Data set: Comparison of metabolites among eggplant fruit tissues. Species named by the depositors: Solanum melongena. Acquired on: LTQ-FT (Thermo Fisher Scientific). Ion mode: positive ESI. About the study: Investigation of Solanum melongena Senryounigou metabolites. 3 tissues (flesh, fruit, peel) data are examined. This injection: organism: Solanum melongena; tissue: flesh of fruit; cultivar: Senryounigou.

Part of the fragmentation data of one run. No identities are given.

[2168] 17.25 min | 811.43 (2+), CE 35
1222.63 (71) | 1221.52 (80) | 1166.59 (50) | 1165.61 (94) | 1164.68 (214) | 1066.65 (36) | 1065.58 (71) | 995.66 (34) | 994.53 (52) | 793.92 (38) | 793.07 (78) | 788.67 (120) | 787.98 (125) | 737.71 (157) | 736.66 (1000) | 727.68 (53) | 722.64 (150) | 681.07 (83) | 680.12 (607) | 666.57 (104) | 665.88 (97) | 308.25 (35)

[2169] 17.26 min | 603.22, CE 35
587.33 (119) | 586.30 (670) | 585.21 (1000) | 568.37 (62) | 567.26 (47) | 558.31 (162) | 557.24 (301) | 506.12 (49) | 429.34 (174) | 412.33 (110) | 411.19 (302) | 409.21 (45) | 342.08 (58) | 341.36 (135) | 340.72 (111) | 339.44 (47) | 324.09 (95) | 323.06 (527) | 297.16 (191) | 295.19 (108) | 251.18 (66) | 250.24 (142)

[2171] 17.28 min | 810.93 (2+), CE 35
1223.63 (34) | 1222.68 (52) | 1221.71 (109) | 1166.82 (32) | 1165.67 (127) | 1164.62 (185) | 1066.54 (49) | 1065.53 (87) | 794.10 (35) | 793.18 (66) | 789.09 (60) | 788.22 (197) | 737.63 (225) | 736.63 (1000) | 727.60 (51) | 723.10 (105) | 722.32 (66) | 681.48 (51) | 680.52 (344) | 679.81 (291) | 667.23 (35) | 666.13 (201)

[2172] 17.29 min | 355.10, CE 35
193.11 (70) | 163.06 (1000) | 145.06 (38)

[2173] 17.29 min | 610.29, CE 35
592.29 (49) | 578.36 (98) | 577.38 (208) | 450.32 (54) | 449.25 (276) | 448.27 (976) | 437.24 (32) | 436.15 (107) | 413.28 (25) | 404.45 (27) | 399.47 (24) | 398.36 (242) | 397.20 (1000) | 381.32 (24) | 369.36 (26) | 368.34 (111) | 366.33 (69) | 365.25 (145) | 348.36 (32) | 236.23 (86) | 195.06 (172) | 174.24 (30)

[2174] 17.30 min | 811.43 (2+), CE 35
1222.61 (58) | 1221.61 (70) | 1166.67 (42) | 1165.62 (126) | 1164.54 (201) | 1066.63 (40) | 1065.57 (83) | 994.46 (34) | 794.08 (36) | 793.22 (109) | 789.15 (49) | 788.21 (179) | 737.70 (205) | 736.67 (1000) | 727.68 (78) | 723.37 (37) | 722.60 (161) | 680.99 (106) | 680.09 (522) | 666.78 (64) | 665.95 (85) | 308.27 (34)

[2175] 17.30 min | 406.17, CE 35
388.17 (34) | 285.19 (23) | 260.17 (118) | 259.13 (1000)

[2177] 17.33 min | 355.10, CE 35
163.05 (1000) | 145.06 (32)

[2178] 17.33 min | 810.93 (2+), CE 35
1222.58 (52) | 1221.53 (59) | 1166.63 (47) | 1165.49 (109) | 1164.55 (162) | 1066.45 (34) | 1065.60 (68) | 994.56 (39) | 794.05 (36) | 793.19 (54) | 789.20 (48) | 788.09 (165) | 737.56 (201) | 736.59 (1000) | 727.62 (44) | 723.30 (68) | 722.45 (89) | 681.51 (53) | 680.54 (418) | 679.82 (310) | 667.08 (53) | 666.10 (176)

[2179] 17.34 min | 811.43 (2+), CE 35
1223.58 (57) | 1222.71 (92) | 1221.72 (102) | 1166.62 (53) | 1165.61 (214) | 1164.61 (289) | 1066.43 (97) | 1065.49 (145) | 994.57 (73) | 794.21 (69) | 793.16 (111) | 788.20 (330) | 737.66 (340) | 737.00 (830) | 736.36 (1000) | 727.63 (56) | 723.06 (119) | 722.42 (150) | 681.07 (163) | 680.11 (967) | 666.61 (127) | 665.88 (172)

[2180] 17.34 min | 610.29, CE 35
592.34 (51) | 591.42 (29) | 578.39 (61) | 577.32 (235) | 450.25 (34) | 449.31 (261) | 448.23 (987) | 437.36 (26) | 436.23 (106) | 434.23 (26) | 399.37 (36) | 398.25 (224) | 397.27 (1000) | 396.66 (97) | 369.24 (25) | 368.21 (88) | 366.24 (43) | 365.24 (129) | 336.14 (24) | 236.22 (71) | 195.14 (170) | 174.11 (30)

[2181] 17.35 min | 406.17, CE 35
388.25 (47) | 260.13 (133) | 259.16 (1000)

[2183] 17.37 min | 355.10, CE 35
164.09 (28) | 163.08 (1000) | 145.16 (37)

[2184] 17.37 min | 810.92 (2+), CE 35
1222.63 (93) | 1221.59 (186) | 1166.60 (65) | 1165.60 (178) | 1164.57 (303) | 1067.47 (50) | 1066.56 (80) | 1065.68 (129) | 994.46 (52) | 794.17 (57) | 793.12 (124) | 789.07 (71) | 788.17 (252) | 738.07 (70) | 737.13 (699) | 736.43 (1000) | 727.85 (98) | 722.65 (219) | 681.04 (145) | 680.12 (983) | 667.05 (59) | 666.16 (292)

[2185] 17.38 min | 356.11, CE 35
164.09 (88) | 163.09 (1000) | 145.13 (28)

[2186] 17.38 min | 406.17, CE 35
388.23 (47) | 285.13 (27) | 260.14 (121) | 259.14 (1000) | 227.11 (25)

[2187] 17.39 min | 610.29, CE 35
592.30 (35) | 579.47 (27) | 578.39 (61) | 577.39 (282) | 450.30 (51) | 449.26 (244) | 448.28 (994) | 437.31 (36) | 436.32 (152) | 435.62 (26) | 434.24 (31) | 399.32 (37) | 398.29 (242) | 397.25 (1000) | 369.24 (26) | 368.08 (112) | 366.28 (57) | 365.30 (150) | 336.22 (31) | 236.12 (76) | 195.12 (168) | 174.13 (30)

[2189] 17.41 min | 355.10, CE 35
163.11 (1000) | 145.09 (26)

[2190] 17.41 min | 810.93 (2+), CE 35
1222.67 (51) | 1221.68 (94) | 1166.56 (58) | 1165.54 (111) | 1164.52 (207) | 1066.59 (52) | 1065.55 (85) | 995.58 (35) | 994.38 (40) | 793.51 (65) | 788.17 (219) | 737.51 (217) | 736.60 (1000) | 728.54 (40) | 727.74 (41) | 723.09 (102) | 722.37 (72) | 680.98 (122) | 680.10 (731) | 666.59 (161) | 665.82 (107) | 308.21 (32)

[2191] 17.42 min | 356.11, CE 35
164.11 (85) | 163.09 (1000) | 145.06 (29)

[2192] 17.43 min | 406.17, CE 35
388.16 (60) | 260.26 (113) | 259.20 (1000) | 227.12 (26)

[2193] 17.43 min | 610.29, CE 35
592.33 (42) | 578.43 (94) | 577.31 (277) | 450.31 (34) | 449.25 (282) | 448.23 (904) | 437.27 (32) | 436.29 (119) | 434.20 (42) | 413.37 (29) | 399.34 (48) | 398.24 (224) | 397.21 (1000) | 395.31 (26) | 381.42 (23) | 369.36 (24) | 368.19 (112) | 366.32 (36) | 365.24 (140) | 236.16 (79) | 224.30 (26) | 195.14 (175)

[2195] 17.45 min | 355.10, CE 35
164.10 (21) | 163.10 (1000) | 145.10 (36)

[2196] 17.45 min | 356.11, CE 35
164.08 (89) | 163.09 (1000) | 145.17 (30)

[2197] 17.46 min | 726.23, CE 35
710.27 (80) | 709.46 (57) | 708.39 (22) | 707.28 (67) | 693.09 (45) | 691.18 (51) | 681.58 (45) | 680.03 (54) | 599.53 (22) | 542.33 (64) | 535.14 (54) | 534.40 (57) | 473.75 (98) | 446.15 (30) | 372.14 (86) | 371.02 (156) | 355.07 (1000)

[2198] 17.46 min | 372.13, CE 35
355.16 (1000) | 354.55 (74) | 353.36 (25) | 179.17 (42)

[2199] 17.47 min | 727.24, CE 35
711.54 (165) | 710.30 (122) | 708.75 (175) | 692.36 (55) | 631.55 (55) | 593.42 (48) | 557.02 (46) | 552.34 (41) | 551.08 (1000) | 548.34 (164) | 547.33 (47) | 542.02 (35) | 516.82 (24) | 502.69 (23) | 374.23 (133) | 371.82 (303) | 371.11 (23) | 368.26 (22) | 356.13 (141) | 355.10 (709) | 354.30 (40) | 247.14 (44)

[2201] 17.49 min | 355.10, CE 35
163.10 (1000) | 145.17 (36)

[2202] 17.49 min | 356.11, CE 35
164.08 (82) | 163.08 (1000) | 145.11 (31)

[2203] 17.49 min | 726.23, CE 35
709.14 (250) | 708.22 (142) | 707.48 (35) | 706.23 (62) | 694.72 (28) | 691.10 (125) | 637.90 (21) | 605.46 (28) | 592.26 (36) | 534.97 (38) | 518.57 (34) | 492.24 (86) | 406.51 (37) | 371.86 (171) | 355.03 (1000) | 337.25 (30) | 321.52 (28)

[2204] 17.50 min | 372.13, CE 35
358.32 (21) | 354.96 (1000) | 343.29 (37) | 336.77 (45) | 297.07 (41) | 259.22 (36) | 179.13 (39) | 177.57 (30) | 176.96 (22) | 111.16 (20)

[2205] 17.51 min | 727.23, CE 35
711.33 (85) | 710.24 (146) | 709.09 (535) | 693.05 (41) | 691.18 (92) | 601.05 (53) | 599.46 (46) | 585.05 (50) | 552.22 (51) | 551.22 (1000) | 549.41 (50) | 546.51 (78) | 518.24 (95) | 517.23 (47) | 512.16 (41) | 429.17 (61) | 415.43 (57) | 414.39 (57) | 372.34 (115) | 371.52 (321) | 356.13 (71) | 355.13 (714)

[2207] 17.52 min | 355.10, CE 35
164.04 (20) | 163.03 (1000) | 145.11 (32)

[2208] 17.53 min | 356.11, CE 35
164.10 (95) | 163.09 (1000) | 145.15 (30)

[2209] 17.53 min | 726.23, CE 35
709.04 (556) | 692.19 (66) | 691.23 (484) | 680.53 (23) | 517.92 (53) | 517.01 (559) | 515.80 (34) | 514.81 (74) | 496.41 (76) | 486.90 (45) | 407.05 (30) | 371.75 (177) | 355.05 (1000) | 326.18 (31) | 277.08 (64)

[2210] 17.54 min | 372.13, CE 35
359.42 (90) | 354.85 (1000) | 327.50 (27) | 297.07 (101) | 265.40 (26) | 259.39 (40) | 201.29 (30) | 182.26 (79) | 179.11 (27) | 174.33 (28) | 168.53 (31) | 163.19 (30)

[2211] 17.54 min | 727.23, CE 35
711.42 (98) | 709.83 (387) | 708.85 (818) | 693.37 (31) | 692.24 (117) | 691.06 (259) | 678.27 (35) | 638.53 (64) | 626.60 (74) | 600.19 (29) | 551.06 (692) | 516.89 (436) | 460.44 (51) | 374.22 (151) | 372.37 (34) | 371.62 (442) | 369.65 (42) | 360.11 (24) | 355.96 (64) | 355.05 (1000)

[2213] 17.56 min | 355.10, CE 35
163.03 (1000) | 145.05 (34)

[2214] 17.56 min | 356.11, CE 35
164.17 (77) | 163.04 (1000) | 145.15 (30)

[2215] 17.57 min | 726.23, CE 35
709.20 (1000) | 708.38 (215) | 706.88 (146) | 692.11 (118) | 691.17 (347) | 687.83 (77) | 643.13 (42) | 598.93 (131) | 517.86 (58) | 517.17 (502) | 516.21 (184) | 506.15 (25) | 475.52 (55) | 402.74 (26) | 372.38 (102) | 371.65 (78) | 355.07 (398) | 340.40 (31)

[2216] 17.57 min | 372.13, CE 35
354.91 (1000) | 353.35 (123) | 327.32 (98) | 319.38 (39) | 313.02 (77) | 310.42 (81) | 268.83 (142) | 260.35 (153) | 259.08 (186) | 258.27 (116) | 226.23 (41) | 187.22 (116) | 161.21 (58) | 147.24 (217) | 130.14 (68)

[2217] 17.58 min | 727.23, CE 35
710.13 (218) | 709.01 (1000) | 690.95 (253) | 675.07 (39) | 552.82 (61) | 551.07 (620) | 518.60 (66) | 517.30 (146) | 406.70 (30) | 384.46 (21) | 375.13 (21) | 374.36 (21) | 371.78 (216) | 355.11 (300)

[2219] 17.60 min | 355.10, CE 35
164.13 (27) | 163.08 (1000) | 145.07 (35)

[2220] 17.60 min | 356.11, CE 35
164.11 (85) | 163.08 (1000) | 145.11 (25)

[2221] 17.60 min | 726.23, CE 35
710.14 (32) | 709.11 (1000) | 708.44 (573) | 707.02 (72) | 692.13 (159) | 691.11 (539) | 629.45 (24) | 549.18 (27) | 518.09 (155) | 517.29 (287) | 516.59 (88) | 515.50 (52) | 514.69 (32) | 372.09 (111) | 371.47 (118) | 355.00 (529) | 295.18 (29)

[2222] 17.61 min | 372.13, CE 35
361.68 (244) | 355.06 (1000) | 353.24 (237) | 327.19 (448) | 310.70 (30) | 309.09 (113) | 283.29 (231) | 270.50 (181) | 259.18 (143) | 184.19 (47) | 147.25 (219)

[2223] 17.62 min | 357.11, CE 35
165.12 (108) | 164.06 (1000) | 163.09 (909) | 146.16 (24) | 145.11 (26)

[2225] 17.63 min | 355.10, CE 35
164.16 (23) | 163.04 (1000) | 145.07 (39)

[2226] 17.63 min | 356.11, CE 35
164.08 (84) | 163.06 (1000) | 145.08 (25)

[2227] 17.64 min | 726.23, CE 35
709.00 (1000) | 708.14 (82) | 707.18 (24) | 706.55 (36) | 690.82 (78) | 599.41 (53) | 582.10 (88) | 564.30 (43) | 549.20 (51) | 518.29 (181) | 517.05 (243) | 516.18 (59) | 515.21 (134) | 402.56 (48) | 376.20 (71) | 371.84 (476) | 354.96 (773) | 301.29 (68) | 249.02 (53)

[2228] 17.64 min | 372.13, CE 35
355.22 (1000) | 354.50 (155) | 353.90 (96) | 353.12 (140) | 350.29 (35) | 343.93 (27) | 336.21 (40) | 334.95 (26) | 327.47 (52) | 312.00 (118) | 297.03 (49) | 296.01 (45) | 294.17 (25) | 275.86 (27) | 259.19 (157) | 233.07 (44) | 170.00 (21) | 162.97 (40) | 134.19 (38) | 133.21 (33) | 129.21 (37)

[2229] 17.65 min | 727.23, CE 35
710.00 (203) | 708.93 (542) | 693.27 (33) | 691.79 (28) | 691.08 (25) | 667.27 (36) | 585.04 (64) | 565.37 (24) | 552.59 (41) | 551.09 (820) | 518.20 (122) | 517.12 (161) | 488.01 (38) | 373.10 (81) | 371.86 (415) | 370.80 (116) | 364.48 (34) | 361.12 (24) | 355.99 (126) | 355.03 (1000) | 284.67 (58)

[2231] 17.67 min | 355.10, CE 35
164.05 (36) | 163.05 (1000) | 145.05 (33)

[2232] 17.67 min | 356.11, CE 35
164.11 (91) | 163.12 (1000) | 145.14 (23)

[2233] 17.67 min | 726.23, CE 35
710.11 (26) | 709.25 (198) | 708.19 (36) | 707.39 (114) | 692.52 (41) | 691.24 (76) | 598.89 (45) | 543.70 (64) | 538.43 (86) | 517.18 (71) | 516.39 (24) | 515.77 (113) | 500.33 (142) | 460.33 (80) | 445.12 (44) | 398.99 (25) | 390.52 (20) | 371.74 (123) | 354.96 (1000) | 341.27 (45)

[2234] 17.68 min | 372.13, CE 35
362.40 (35) | 356.33 (27) | 355.02 (1000) | 327.29 (48) | 324.08 (21) | 146.57 (21) | 129.09 (27)

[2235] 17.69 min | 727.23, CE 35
708.98 (147) | 696.52 (30) | 692.26 (30) | 690.99 (52) | 665.55 (40) | 609.38 (27) | 552.92 (50) | 551.11 (1000) | 535.08 (79) | 518.01 (59) | 517.03 (34) | 372.14 (79) | 371.51 (261) | 355.09 (877)

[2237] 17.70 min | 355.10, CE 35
163.08 (1000) | 145.10 (38)

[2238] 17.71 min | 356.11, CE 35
164.17 (96) | 163.11 (1000) | 145.17 (28)

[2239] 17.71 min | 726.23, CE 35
709.26 (223) | 707.81 (59) | 706.18 (28) | 666.80 (49) | 631.08 (148) | 549.18 (82) | 534.30 (32) | 516.23 (70) | 515.18 (66) | 503.36 (39) | 498.10 (44) | 487.38 (81) | 371.62 (142) | 356.35 (20) | 355.11 (1000) | 307.86 (50) | 306.37 (68)

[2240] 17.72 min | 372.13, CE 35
355.02 (1000) | 289.21 (22) | 209.09 (25)

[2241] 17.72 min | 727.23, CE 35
708.92 (102) | 551.23 (1000) | 549.14 (78) | 515.48 (22) | 484.55 (21) | 461.24 (38) | 371.82 (91) | 368.83 (31) | 355.87 (80) | 355.12 (325)

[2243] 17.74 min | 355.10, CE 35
163.03 (1000) | 145.08 (41)
